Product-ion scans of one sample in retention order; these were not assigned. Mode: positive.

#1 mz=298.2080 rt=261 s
+++ [> 40 %] at m/z 158.0538, 159.0689, 172.0751.
++ [10–40 %] at m/z 145.0517, 147.0004, 160.0687, 173.0844, 186.0845, 196.8830, 296.2087.

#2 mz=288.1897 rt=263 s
+++ [> 40 %] at m/z 159.0670, 286.1799.
++ [10–40 %] at m/z 160.0694, 162.0546, 172.0746, 175.0621, 184.0731, 186.0880, 188.0695, 198.0913.

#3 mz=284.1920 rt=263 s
+++ [> 40 %] at m/z 158.0574, 159.0673, 172.0728, 183.0691, 184.0728, 198.0905.
++ [10–40 %] at m/z 160.0713, 175.0631, 185.0824, 199.0926.

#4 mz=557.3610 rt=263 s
+++ [> 40 %] at m/z 270.1828, 272.1960, 286.1741, 288.1983.
++ [10–40 %] at m/z 159.0701, 245.1249, 271.1822, 284.2013, 289.1929, 400.4569.

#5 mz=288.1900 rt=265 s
+++ [> 40 %] at m/z 159.0672, 172.0753, 286.1801.
++ [10–40 %] at m/z 158.0597, 162.0546, 175.0624, 184.0744, 186.0916, 198.0904, 270.1880.

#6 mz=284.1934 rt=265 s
+++ [> 40 %] at m/z 159.0649, 172.0758, 184.0710, 198.0916.
++ [10–40 %] at m/z 158.0582, 160.0702, 175.0592, 183.0662, 185.0846, 212.1069.

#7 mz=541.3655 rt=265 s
+++ [> 40 %] at m/z 270.1858, 272.2015.
++ [10–40 %] at m/z 271.1875, 273.2008.

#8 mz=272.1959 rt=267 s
+++ [> 40 %] at m/z 159.0680, 172.0758, 184.0750, 270.1857.
++ [10–40 %] at m/z 160.0715, 173.0816, 185.0809, 186.0886.
+ [≤ 10 %] at m/z 168.0792, 175.0628.

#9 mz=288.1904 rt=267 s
+++ [> 40 %] at m/z 159.0676.
++ [10–40 %] at m/z 158.0602, 160.0711, 162.0543, 172.0751, 175.0619, 186.0901, 286.1780.
+ [≤ 10 %] at m/z 214.1235, 270.1840.

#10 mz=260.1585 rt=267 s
+++ [> 40 %] at m/z 175.0626, 176.0642, 188.0680.
++ [10–40 %] at m/z 146.0620, 147.0683, 186.0571, 258.1553.
+ [≤ 10 %] at m/z 133.0485, 134.0531, 187.0552.

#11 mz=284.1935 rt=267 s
+++ [> 40 %] at m/z 159.0693, 172.0755, 184.0735, 198.0892.
++ [10–40 %] at m/z 146.0594, 156.0781, 160.0732, 174.0485, 175.0625, 186.0573.

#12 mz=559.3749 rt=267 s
+++ [> 40 %] at m/z 270.1817, 272.1992, 288.1947.
++ [10–40 %] at m/z 271.1924, 273.2081, 289.2017.
+ [≤ 10 %] at m/z 286.1796.

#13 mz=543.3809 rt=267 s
+++ [> 40 %] at m/z 270.1837, 272.1998.
++ [10–40 %] at m/z 271.1912, 273.2049.
+ [≤ 10 %] at m/z 159.0626, 288.1944, 330.8539, 443.0006.

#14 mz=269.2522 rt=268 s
+++ [> 40 %] at m/z 159.0677, 184.0749, 185.0823.
++ [10–40 %] at m/z 168.0793, 172.0753, 186.0875.
+ [≤ 10 %] at m/z 160.0697, 173.0793, 198.0910.

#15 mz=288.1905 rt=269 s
+++ [> 40 %] at m/z 159.0672.
++ [10–40 %] at m/z 158.0591, 160.0703, 162.0551, 172.0760, 175.0623, 186.0904, 286.1828.
+ [≤ 10 %] at m/z 188.0691, 214.1224.

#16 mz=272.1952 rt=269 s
+++ [> 40 %] at m/z 159.0671, 172.0750, 184.0743, 185.0818, 270.1850.
++ [10–40 %] at m/z 160.0719, 173.0822, 186.0855.
+ [≤ 10 %] at m/z 175.0635, 198.0919.

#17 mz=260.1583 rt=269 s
+++ [> 40 %] at m/z 175.0622, 188.0684.
++ [10–40 %] at m/z 146.0595, 147.0677, 176.0666, 186.0563, 258.1446.
+ [≤ 10 %] at m/z 159.0634, 174.0588, 189.0716.

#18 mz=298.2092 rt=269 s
+++ [> 40 %] at m/z 159.0678, 172.0750.
++ [10–40 %] at m/z 158.0570, 160.0737, 161.0769, 184.0863, 198.0943, 296.2062.
+ [≤ 10 %] at m/z 182.0840, 227.1294.

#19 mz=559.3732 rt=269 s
+++ [> 40 %] at m/z 270.1810, 272.2021, 288.1940.
++ [10–40 %] at m/z 271.1909, 289.1945.
+ [≤ 10 %] at m/z 180.0513, 273.2075, 288.7385, 288.9588, 453.1194.

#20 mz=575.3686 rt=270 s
+++ [> 40 %] at m/z 288.1966.
++ [10–40 %] at m/z 286.1735, 289.1920, 443.0136.
+ [≤ 10 %] at m/z 140.0747, 260.1628, 285.2076, 290.1917, 295.0220, 362.2796.

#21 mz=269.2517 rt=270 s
+++ [> 40 %] at m/z 184.0758, 185.0818.
++ [10–40 %] at m/z 159.0670, 168.0787, 172.0743, 186.0867, 198.0927.
+ [≤ 10 %] at m/z 158.0621, 173.0823.

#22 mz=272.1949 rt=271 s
+++ [> 40 %] at m/z 159.0669, 172.0746, 184.0753, 185.0813, 270.1858.
++ [10–40 %] at m/z 160.0709, 173.0805, 175.0631, 186.0879.
+ [≤ 10 %] at m/z 168.0816.

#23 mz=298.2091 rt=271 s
+++ [> 40 %] at m/z 159.0684, 172.0745.
++ [10–40 %] at m/z 160.0722, 173.0818, 184.0729, 296.1988.
+ [≤ 10 %] at m/z 144.0461, 186.0909, 198.0903, 224.1056.

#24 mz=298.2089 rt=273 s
+++ [> 40 %] at m/z 159.0670, 172.0731.
++ [10–40 %] at m/z 145.0504, 146.0589, 173.0813, 184.0759, 186.0917, 196.0698, 198.0921, 296.2021.

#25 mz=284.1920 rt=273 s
+++ [> 40 %] at m/z 175.0618, 186.0546, 284.1952.
++ [10–40 %] at m/z 146.0573, 159.0661, 160.0757, 172.0737, 174.0533, 184.0761, 188.0697.

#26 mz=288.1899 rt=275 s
+++ [> 40 %] at m/z 159.0670, 175.0616, 286.1792.
++ [10–40 %] at m/z 146.0591, 147.0659, 162.0530, 172.0750, 176.0671, 186.0665, 188.0695.

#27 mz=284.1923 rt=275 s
+++ [> 40 %] at m/z 175.0610, 186.0531.
++ [10–40 %] at m/z 146.0591, 147.0622, 159.0649, 172.0783, 184.0726, 188.0708, 200.0658, 202.0822.

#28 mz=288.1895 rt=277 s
+++ [> 40 %] at m/z 175.0617, 188.0692, 286.1823.
++ [10–40 %] at m/z 146.0600, 147.0663, 159.0673, 172.0735, 176.0668, 186.0587.
+ [≤ 10 %] at m/z 189.0732.

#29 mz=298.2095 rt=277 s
+++ [> 40 %] at m/z 159.0683, 172.0745.
++ [10–40 %] at m/z 160.0697, 173.0811, 184.0727, 296.2004.
+ [≤ 10 %] at m/z 161.0739, 185.0825, 186.0914, 198.0906.

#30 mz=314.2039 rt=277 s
+++ [> 40 %] at m/z 158.0592, 159.0671, 172.0764, 184.0750, 198.0941.
++ [10–40 %] at m/z 162.0547, 174.0549, 188.0676, 196.0759, 312.1947.

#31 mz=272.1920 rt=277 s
+++ [> 40 %] at m/z 159.0683, 172.0743, 184.0737, 270.1827.
++ [10–40 %] at m/z 146.0586, 160.0745, 173.0761, 175.0644, 185.0809, 186.0663.

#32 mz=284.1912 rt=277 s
+++ [> 40 %] at m/z 175.0614, 186.0536.
++ [10–40 %] at m/z 146.0571, 159.0674, 174.0560, 176.0613, 184.0738, 185.0874, 188.0675, 200.0735.

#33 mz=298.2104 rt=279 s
+++ [> 40 %] at m/z 159.0669, 172.0749.
++ [10–40 %] at m/z 173.0803, 296.2007.
+ [≤ 10 %] at m/z 160.0723, 184.0744, 185.0797, 186.0899, 198.0897.

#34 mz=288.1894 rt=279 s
+++ [> 40 %] at m/z 175.0616, 286.1849.
++ [10–40 %] at m/z 146.0585, 147.0674, 159.0658, 176.0666, 186.0562, 188.0685, 189.0749.
+ [≤ 10 %] at m/z 162.0542.

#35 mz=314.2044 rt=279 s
+++ [> 40 %] at m/z 159.0677, 172.0746, 184.0741.
++ [10–40 %] at m/z 158.0576, 160.0724, 162.0509, 198.0874, 212.1036, 216.1007, 296.2002.

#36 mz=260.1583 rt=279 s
+++ [> 40 %] at m/z 175.0611.
++ [10–40 %] at m/z 146.0602, 147.0680, 159.0634, 176.0605, 177.0781, 186.0555, 188.0686, 258.1463.
+ [≤ 10 %] at m/z 144.0781.

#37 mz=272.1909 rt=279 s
+++ [> 40 %] at m/z 159.0665, 172.0734, 184.0740, 185.0782, 186.0790, 270.1822.
++ [10–40 %] at m/z 146.0724, 168.0786, 173.0840, 175.0663.

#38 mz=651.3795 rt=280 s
+++ [> 40 %] at m/z 153.1258, 171.1364.
++ [10–40 %] at m/z 97.0636, 111.0782, 135.1224, 171.0637, 172.1362, 257.0985, 293.1259, 479.1114.

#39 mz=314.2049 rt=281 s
+++ [> 40 %] at m/z 159.0658, 172.0743.
++ [10–40 %] at m/z 158.0568, 162.0540, 173.0791, 175.0595, 183.0662, 184.0714, 198.0882, 216.1023.

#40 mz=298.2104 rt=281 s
+++ [> 40 %] at m/z 159.0668, 172.0740.
++ [10–40 %] at m/z 160.0704, 173.0793, 183.0654, 186.0852, 210.0893, 211.0985, 296.1976.
+ [≤ 10 %] at m/z 184.0711.

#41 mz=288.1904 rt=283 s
+++ [> 40 %] at m/z 175.0625.
++ [10–40 %] at m/z 146.0589, 147.0666, 176.0660, 186.0545, 188.0693, 286.1844.
+ [≤ 10 %] at m/z 189.0730.

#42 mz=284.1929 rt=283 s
+++ [> 40 %] at m/z 175.0615, 186.0541.
++ [10–40 %] at m/z 146.0606, 147.0678, 159.0687, 172.0738, 184.0750, 188.0712, 200.0674, 201.0704.

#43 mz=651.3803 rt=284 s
+++ [> 40 %] at m/z 153.1257, 171.1383.
++ [10–40 %] at m/z 107.0865, 135.1178, 172.1427, 189.1481, 201.0637.
+ [≤ 10 %] at m/z 69.0709, 217.0667, 475.7552.

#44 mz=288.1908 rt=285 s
+++ [> 40 %] at m/z 175.0624.
++ [10–40 %] at m/z 146.0585, 147.0663, 176.0650, 186.0534, 188.0699, 286.1807.
+ [≤ 10 %] at m/z 189.0751, 202.0850.

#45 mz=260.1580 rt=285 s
+++ [> 40 %] at m/z 175.0611, 176.0633.
++ [10–40 %] at m/z 138.0148, 147.0655, 174.0544, 186.0537, 188.0696, 189.0731.
+ [≤ 10 %] at m/z 148.0607, 258.1496.

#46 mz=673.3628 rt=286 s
+++ [> 40 %] at m/z 315.1058, 381.2583, 527.3064.
++ [10–40 %] at m/z 229.1504, 264.1973, 316.0961, 379.2376, 382.2646, 454.8154, 503.2365.

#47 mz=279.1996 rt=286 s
+++ [> 40 %] at m/z 219.1732.
++ [10–40 %] at m/z 119.0831, 136.9312, 175.0640, 176.0616, 220.1804.
+ [≤ 10 %] at m/z 86.0947, 133.0728, 163.1118, 188.0665.

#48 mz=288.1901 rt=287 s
+++ [> 40 %] at m/z 175.0615, 186.0531, 286.1798.
++ [10–40 %] at m/z 146.0596, 147.0655, 176.0654, 188.0705.
+ [≤ 10 %] at m/z 174.0546, 187.0564, 189.0766.

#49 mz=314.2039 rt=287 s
+++ [> 40 %] at m/z 159.0663, 162.0521, 172.0748, 175.0596, 184.0731, 198.0910.
++ [10–40 %] at m/z 158.0632, 173.0807, 174.0539, 188.0721.

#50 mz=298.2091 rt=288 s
+++ [> 40 %] at m/z 159.0662, 172.0743, 296.2003.
++ [10–40 %] at m/z 184.0725, 185.0808, 186.0894, 198.0889, 210.0883, 211.0958, 212.1020.

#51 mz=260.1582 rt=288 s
+++ [> 40 %] at m/z 175.0612.
++ [10–40 %] at m/z 146.0573, 147.0656, 186.0575, 188.0685, 258.1487.
+ [≤ 10 %] at m/z 128.0548, 134.0820, 162.0501, 176.0630.

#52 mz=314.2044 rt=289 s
+++ [> 40 %] at m/z 159.0665, 172.0753, 174.0532, 175.0629, 184.0745, 198.0910.
++ [10–40 %] at m/z 158.0580, 176.0700, 183.0669, 188.0690.

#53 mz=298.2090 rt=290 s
+++ [> 40 %] at m/z 159.0662, 172.0760, 296.1985.
++ [10–40 %] at m/z 160.0718, 173.0750, 184.0751, 185.0801, 186.0877, 196.0742, 210.0876.

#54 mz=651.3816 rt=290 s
+++ [> 40 %] at m/z 135.1149, 153.1265, 171.1370.
++ [10–40 %] at m/z 97.0631, 111.1126, 154.1320, 172.1379, 189.1487, 239.0885, 293.1161.

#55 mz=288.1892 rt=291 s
+++ [> 40 %] at m/z 175.0618, 186.0538, 286.1799.
++ [10–40 %] at m/z 146.0585, 187.0569, 188.0692.
+ [≤ 10 %] at m/z 147.0659, 174.0536, 176.0658, 189.0761.

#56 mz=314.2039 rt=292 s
+++ [> 40 %] at m/z 146.0589, 159.0677, 172.0767, 175.0616, 184.0784, 188.0697, 198.0860, 199.0984, 312.2298.
++ [10–40 %] at m/z 185.0830.

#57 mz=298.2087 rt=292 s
+++ [> 40 %] at m/z 159.0673, 172.0748, 184.0755, 185.0828.
++ [10–40 %] at m/z 160.0669, 173.0788, 175.0630, 186.0897, 199.0941, 296.2018.

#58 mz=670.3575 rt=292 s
+++ [> 40 %] at m/z 211.1336, 315.1030, 381.2580, 503.2381, 527.3130, 537.2274.
++ [10–40 %] at m/z 305.1209, 331.1432, 357.1829, 391.1469.

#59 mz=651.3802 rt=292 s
+++ [> 40 %] at m/z 153.1256, 171.1376.
++ [10–40 %] at m/z 111.1203, 135.1155, 154.1297, 172.1396, 189.1466, 239.0886, 293.1205.
+ [≤ 10 %] at m/z 257.1201.

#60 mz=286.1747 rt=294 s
+++ [> 40 %] at m/z 175.0618, 186.0546.
++ [10–40 %] at m/z 187.0569, 188.0700.
+ [≤ 10 %] at m/z 146.0584, 147.0663, 174.0546, 176.0663, 200.0685, 202.0844.

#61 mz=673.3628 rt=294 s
+++ [> 40 %] at m/z 315.1042, 381.2589.
++ [10–40 %] at m/z 203.0202, 211.1277, 245.0279, 333.1267, 382.2621, 503.2487, 527.3161, 537.2278.

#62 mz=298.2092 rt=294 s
+++ [> 40 %] at m/z 159.0658, 172.0736, 184.0725, 186.0909.
++ [10–40 %] at m/z 160.0713, 168.0845, 173.0782, 185.0802, 198.0913, 296.1997.

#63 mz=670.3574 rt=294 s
+++ [> 40 %] at m/z 315.1050, 381.2583.
++ [10–40 %] at m/z 85.0270, 153.1264, 171.1362, 211.1290, 245.0329, 263.0405, 503.2358, 537.2153.

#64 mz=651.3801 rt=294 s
+++ [> 40 %] at m/z 153.1263, 171.1366.
++ [10–40 %] at m/z 135.1159, 154.1295, 172.1403, 189.1464.
+ [≤ 10 %] at m/z 85.0281, 147.0631, 153.0520, 239.0927.

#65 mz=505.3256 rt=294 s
+++ [> 40 %] at m/z 153.1260.
++ [10–40 %] at m/z 135.1173, 171.1367.
+ [≤ 10 %] at m/z 79.0537, 96.0859, 111.1143, 173.1395, 187.0892, 327.1190, 494.1008.

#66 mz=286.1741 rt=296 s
+++ [> 40 %] at m/z 175.0618, 186.0540.
++ [10–40 %] at m/z 146.0585, 188.0704.
+ [≤ 10 %] at m/z 147.0657, 176.0655, 187.0550, 189.0763, 200.0720, 202.0889.

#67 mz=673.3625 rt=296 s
+++ [> 40 %] at m/z 315.1034, 381.2608, 527.3214.
++ [10–40 %] at m/z 211.1315, 316.1115, 333.1209, 382.2605, 503.2517, 528.3210, 537.2255.

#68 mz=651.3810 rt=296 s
+++ [> 40 %] at m/z 153.1268, 171.1370.
++ [10–40 %] at m/z 135.1155, 154.1286, 189.1453, 239.0899.
+ [≤ 10 %] at m/z 111.0425, 147.0612, 172.1398, 293.1222.

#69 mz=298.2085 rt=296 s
+++ [> 40 %] at m/z 159.0661, 172.0738, 184.0748, 185.0824.
++ [10–40 %] at m/z 186.0879, 198.0884, 296.1997.
+ [≤ 10 %] at m/z 158.0604, 160.0665, 228.1489.

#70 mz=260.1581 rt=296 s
+++ [> 40 %] at m/z 175.0617.
++ [10–40 %] at m/z 146.0617, 159.0705, 176.0639, 186.0571.
+ [≤ 10 %] at m/z 104.0481, 146.9156, 147.0702, 187.0546, 218.1140.

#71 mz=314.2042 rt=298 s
+++ [> 40 %] at m/z 159.0677, 175.0606, 188.0712.
++ [10–40 %] at m/z 146.0603, 162.0542, 172.0742, 174.0542, 176.0634, 186.0874, 312.2280.

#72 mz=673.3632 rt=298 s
+++ [> 40 %] at m/z 315.1040, 381.2574, 673.3726.
++ [10–40 %] at m/z 85.0259, 211.1283, 382.2675, 503.2558, 527.3204.
+ [≤ 10 %] at m/z 333.1137, 485.2292.

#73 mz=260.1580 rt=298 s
+++ [> 40 %] at m/z 175.0593, 260.1619.
++ [10–40 %] at m/z 188.0689.
+ [≤ 10 %] at m/z 146.0598, 147.0642, 161.0461, 186.0609, 192.8525, 201.0731, 258.1515.

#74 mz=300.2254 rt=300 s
+++ [> 40 %] at m/z 159.0671, 184.0754, 298.2163.
++ [10–40 %] at m/z 172.0747, 185.0824, 186.0885.
+ [≤ 10 %] at m/z 160.0716, 168.0810, 173.0792.

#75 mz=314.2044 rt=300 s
+++ [> 40 %] at m/z 159.0669, 174.0546, 175.0606, 188.0705.
++ [10–40 %] at m/z 146.0587, 147.0640, 162.0556, 172.0729, 176.0654, 186.0864.

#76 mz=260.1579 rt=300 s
+++ [> 40 %] at m/z 260.1613.
++ [10–40 %] at m/z 175.0602.
+ [≤ 10 %] at m/z 125.0081, 146.0643, 147.0668, 158.0590, 176.0705, 186.0561, 188.0776, 258.1478.

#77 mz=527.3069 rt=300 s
+++ [> 40 %] at m/z 357.1870, 381.2594, 527.3115.
++ [10–40 %] at m/z 184.0502, 200.1070, 211.1279, 382.2695, 525.2906.
+ [≤ 10 %] at m/z 278.0299, 374.1432.

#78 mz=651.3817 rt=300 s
+++ [> 40 %] at m/z 153.1254, 171.1360.
++ [10–40 %] at m/z 97.0653, 135.1189, 189.1441, 275.1111.
+ [≤ 10 %] at m/z 136.1198, 153.0530, 154.1312, 293.1239.

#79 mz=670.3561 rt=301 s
+++ [> 40 %] at m/z 315.1093, 381.2583, 527.3181.
++ [10–40 %] at m/z 153.1342, 169.0542, 171.1364, 269.1005, 333.1180, 503.2424, 537.2307.

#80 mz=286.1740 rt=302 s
+++ [> 40 %] at m/z 175.0608, 186.0544.
++ [10–40 %] at m/z 174.0558, 176.0633, 188.0693, 200.0714.
+ [≤ 10 %] at m/z 146.0598, 147.0664, 187.0599, 202.0853.

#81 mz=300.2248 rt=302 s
+++ [> 40 %] at m/z 159.0676, 298.2159.
++ [10–40 %] at m/z 172.0764, 184.0728, 185.0845, 186.0879.
+ [≤ 10 %] at m/z 160.0718, 168.0781, 173.0777, 199.0919.

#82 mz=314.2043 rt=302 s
+++ [> 40 %] at m/z 159.0663, 175.0618, 188.0685.
++ [10–40 %] at m/z 146.0641, 172.0753, 174.0540, 176.0665, 186.0891, 189.0741, 312.2188.

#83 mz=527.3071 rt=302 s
+++ [> 40 %] at m/z 211.1283, 357.1895, 381.2585.
++ [10–40 %] at m/z 169.0455, 185.0803, 187.0567, 245.1084, 263.0487, 293.0646, 358.1946.

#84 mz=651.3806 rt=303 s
+++ [> 40 %] at m/z 153.1273, 171.1370.
++ [10–40 %] at m/z 153.0560, 154.1311, 172.1378, 189.1450.
+ [≤ 10 %] at m/z 111.0402, 111.0869, 135.1235, 239.0837.

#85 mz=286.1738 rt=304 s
+++ [> 40 %] at m/z 186.0535.
++ [10–40 %] at m/z 146.0588, 147.0666, 175.0621, 187.0575, 188.0700.
+ [≤ 10 %] at m/z 174.0504, 176.0663, 200.0700, 202.0847.

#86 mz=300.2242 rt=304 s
+++ [> 40 %] at m/z 298.2147.
++ [10–40 %] at m/z 159.0677, 172.0743, 184.0748, 185.0812.
+ [≤ 10 %] at m/z 160.0748, 168.0798, 186.0903.

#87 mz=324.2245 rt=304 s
+++ [> 40 %] at m/z 172.0715, 198.0895.
++ [10–40 %] at m/z 159.0652, 173.0798, 180.0469, 184.0739, 185.0829, 186.0850, 190.0313, 199.0969.

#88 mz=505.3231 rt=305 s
+++ [> 40 %] at m/z 153.1240.
++ [10–40 %] at m/z 135.1146, 154.1276, 171.1374, 172.1382.
+ [≤ 10 %] at m/z 85.0277, 95.0861, 111.1208, 125.1291, 179.1454.

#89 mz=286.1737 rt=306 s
+++ [> 40 %] at m/z 175.0628, 186.0545.
++ [10–40 %] at m/z 146.0615, 188.0686.
+ [≤ 10 %] at m/z 147.0679, 174.0547, 176.0743, 187.0566, 201.0788, 202.0852.

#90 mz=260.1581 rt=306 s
+++ [> 40 %] at m/z 146.0609, 175.0638, 176.0684, 186.0531.
++ [10–40 %] at m/z 132.0897, 147.0651, 172.0761, 174.0550, 184.0676, 189.0737.

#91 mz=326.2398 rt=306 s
+++ [> 40 %] at m/z 159.0649, 172.0701, 198.0871, 324.2314.
++ [10–40 %] at m/z 146.0322, 173.0792, 183.0693, 184.0750, 185.0781, 201.1092.

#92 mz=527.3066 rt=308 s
+++ [> 40 %] at m/z 211.1285, 357.1919, 381.2607.
++ [10–40 %] at m/z 212.1365, 274.1427, 382.2580, 383.2635.
+ [≤ 10 %] at m/z 187.0502, 235.1094, 329.1582.

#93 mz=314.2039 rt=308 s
+++ [> 40 %] at m/z 146.0616, 175.0636, 188.0702.
++ [10–40 %] at m/z 147.0677, 159.0648, 174.0567, 189.0756, 227.0895, 245.1038, 312.1932.

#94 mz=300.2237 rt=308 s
+++ [> 40 %] at m/z 159.0652, 184.0740, 298.2162.
++ [10–40 %] at m/z 172.0738, 185.0837, 186.0879.
+ [≤ 10 %] at m/z 173.0894, 200.0708, 214.1216.

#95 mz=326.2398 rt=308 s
+++ [> 40 %] at m/z 172.0721, 198.0921, 324.2328.
++ [10–40 %] at m/z 159.0679, 160.0750, 173.0792, 184.0724, 199.0936, 200.1056.
+ [≤ 10 %] at m/z 210.0938.

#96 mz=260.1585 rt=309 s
+++ [> 40 %] at m/z 175.0629, 188.0668.
++ [10–40 %] at m/z 144.0783, 147.0604, 160.0738, 176.0598, 186.0507, 189.0763, 202.0320, 258.1445.

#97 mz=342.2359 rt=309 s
+++ [> 40 %] at m/z 159.0671, 172.0738.
++ [10–40 %] at m/z 175.0711, 185.0805, 186.0856, 200.0999, 230.1071, 244.1403, 324.2219, 340.2219.

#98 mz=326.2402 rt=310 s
+++ [> 40 %] at m/z 172.0739, 324.2301.
++ [10–40 %] at m/z 159.0669, 173.0795, 184.0775, 185.0798, 198.0918.
+ [≤ 10 %] at m/z 186.0874, 199.0937, 200.1068.

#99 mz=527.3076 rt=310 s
+++ [> 40 %] at m/z 211.1267, 357.1815, 381.2592, 382.2635.
++ [10–40 %] at m/z 187.0580, 193.1158, 212.1349, 358.1844.
+ [≤ 10 %] at m/z 377.2319, 409.1912.

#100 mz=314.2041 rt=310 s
+++ [> 40 %] at m/z 146.0576, 175.0617, 188.0661, 189.0750, 245.1023.
++ [10–40 %] at m/z 174.0591, 186.0578, 227.0928, 263.1165, 312.2151.

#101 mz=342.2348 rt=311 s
+++ [> 40 %] at m/z 342.2379.
++ [10–40 %] at m/z 159.0677, 173.0752, 174.0549, 186.0903, 200.1059, 324.2280, 340.2318.
+ [≤ 10 %] at m/z 196.0665, 212.2325.

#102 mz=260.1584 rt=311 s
+++ [> 40 %] at m/z 175.0609.
++ [10–40 %] at m/z 146.0584, 147.0714, 176.0667, 186.0479, 188.0669, 206.0931.
+ [≤ 10 %] at m/z 134.0602, 148.0688, 158.0750.

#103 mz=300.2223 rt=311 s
+++ [> 40 %] at m/z 159.0656, 172.0762, 298.2158.
++ [10–40 %] at m/z 160.0713, 173.0817, 184.0739, 185.0744, 186.0589, 186.1164, 188.0749.

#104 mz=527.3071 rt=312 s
+++ [> 40 %] at m/z 211.1293, 357.1883, 381.2587.
++ [10–40 %] at m/z 245.1007, 305.1281, 358.1895, 382.2657.
+ [≤ 10 %] at m/z 263.0391, 383.2701, 411.2156.

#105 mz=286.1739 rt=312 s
+++ [> 40 %] at m/z 175.0615, 186.0538.
++ [10–40 %] at m/z 146.0592, 187.0507, 188.0671.
+ [≤ 10 %] at m/z 147.0645, 176.0692, 189.0806, 200.0675, 201.0797.

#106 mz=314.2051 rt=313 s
+++ [> 40 %] at m/z 175.0626, 188.0712, 209.0804, 245.1062, 263.1205, 312.2014.
++ [10–40 %] at m/z 176.0684, 200.0990, 203.0905, 227.0909.

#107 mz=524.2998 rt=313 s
+++ [> 40 %] at m/z 153.1272, 211.1284, 357.1891, 381.2611.
++ [10–40 %] at m/z 171.1335, 182.9939, 263.1105, 305.1218, 317.1173, 409.1766.

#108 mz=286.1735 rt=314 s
+++ [> 40 %] at m/z 175.0613, 186.0546.
++ [10–40 %] at m/z 146.0613, 147.0659, 188.0678.
+ [≤ 10 %] at m/z 174.0520, 187.0605, 189.0787, 202.0836, 229.1316.

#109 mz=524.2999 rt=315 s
+++ [> 40 %] at m/z 211.1336, 381.2647.
++ [10–40 %] at m/z 153.1271, 171.1346, 187.0576, 203.0229, 227.0930, 245.1114, 357.1825, 416.2355.

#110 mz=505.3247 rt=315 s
+++ [> 40 %] at m/z 153.1253, 171.1366.
++ [10–40 %] at m/z 135.1148, 154.1290.
+ [≤ 10 %] at m/z 83.0819, 95.0826, 97.0659, 107.0822, 172.1384.

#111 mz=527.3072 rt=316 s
+++ [> 40 %] at m/z 211.1298, 357.1893, 381.2590.
++ [10–40 %] at m/z 187.0577, 358.1956, 382.2651.
+ [≤ 10 %] at m/z 169.0439, 245.1039, 263.1170, 415.2347.

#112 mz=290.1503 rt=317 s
+++ [> 40 %] at m/z 288.1940.
++ [10–40 %] at m/z 175.0617, 176.0622, 245.1093.
+ [≤ 10 %] at m/z 147.0601, 188.0696, 227.0914.

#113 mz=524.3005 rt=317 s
+++ [> 40 %] at m/z 211.1279, 357.1859, 381.2626.
++ [10–40 %] at m/z 153.1258, 171.1335, 245.0340, 245.1103, 263.0460, 305.1312, 317.1246.

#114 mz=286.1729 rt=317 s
+++ [> 40 %] at m/z 175.0603, 186.0542.
++ [10–40 %] at m/z 147.0620, 187.0573, 188.0665.
+ [≤ 10 %] at m/z 158.0593, 160.0413, 174.0553, 176.0723, 201.0733.

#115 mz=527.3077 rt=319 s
+++ [> 40 %] at m/z 211.1291, 357.1881, 381.2610.
++ [10–40 %] at m/z 263.1163, 382.2605.
+ [≤ 10 %] at m/z 187.0588, 305.1192, 331.1523, 358.1923, 409.1802.

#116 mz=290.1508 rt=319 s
+++ [> 40 %] at m/z 288.1950.
++ [10–40 %] at m/z 175.0647.
+ [≤ 10 %] at m/z 147.0650, 176.0606, 188.0701, 203.0914, 209.0852, 219.1713, 227.0941, 263.1172.

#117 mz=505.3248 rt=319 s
+++ [> 40 %] at m/z 153.1269, 171.1385.
++ [10–40 %] at m/z 135.1147, 154.1267.
+ [≤ 10 %] at m/z 95.0830, 97.0657, 107.0842, 109.1015, 111.1152, 172.1417.

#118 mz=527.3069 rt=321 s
+++ [> 40 %] at m/z 211.1279, 357.1871, 381.2606.
++ [10–40 %] at m/z 173.0141, 187.0565, 209.0783, 212.1301, 358.1869, 382.2615.
+ [≤ 10 %] at m/z 409.1773.

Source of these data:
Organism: Pseudomonas aeruginosa
Mass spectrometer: microTOF LC
This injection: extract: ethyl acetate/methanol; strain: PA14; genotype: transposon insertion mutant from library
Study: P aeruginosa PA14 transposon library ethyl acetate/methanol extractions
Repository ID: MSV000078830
